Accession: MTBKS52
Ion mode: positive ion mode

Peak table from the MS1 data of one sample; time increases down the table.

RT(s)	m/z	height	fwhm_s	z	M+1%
912	137.965	1.7e1	6	-	-
912	478.425	1.3e1	6	-	-
912	538.530	4.0e1	9	-	-
912	508.484	3.6e1	12	-	-
912	551.533	2.3e1	6	-	-
913	138.981	3.3e1	11	-	-
913	620.611	2.9e1	8	-	-
913	590.559	2.9e1	5	-	-
913	650.641	2.4e1	5	-	-
913	500.527	1.2e1	5	-	-
913	101.507	4.6e1	24	-	-
913	101.010	4.2e1	29	-	-
913	606.587	3.7e1	6	-	-
913	618.584	3.7e1	11	-	-
913	580.580	3.6e1	6	-	-
913	496.480	3.4e1	6	-	-
914	245.880	5.1e1	7	-	-
914	594.589	4.0e1	7	-	-
914	574.526	2.7e1	9	-	-
914	494.812	2.7e1	3	-	-
914	466.252	1.7e1	5	-	-
914	640.657	1.4e1	5	-	-
914	391.298	1.2e1	4	-	-
914	762.559	8.1e0	4	-	-
914	284.912	4.6e1	7	-	-
914	245.883	4.5e1	8	-	-
914	114.018	2.9e1	4	-	-
914	100.960	2.5e1	7	-	-
914	313.903	2.1e1	7	-	-
914	467.275	2.0e1	4	-	-
914	527.539	1.5e1	4	-	-
915	592.571	3.3e1	10	-	-
915	604.567	3.0e1	11	-	-
915	630.597	2.3e1	8	-	-
915	470.471	2.1e1	4	-	-
915	680.657	1.2e1	6	-	-
915	471.334	9.8e0	6	-	-
915	522.493	3.9e1	15	1	41
915	560.506	2.9e1	8	-	-
915	664.657	2.5e1	5	1	48
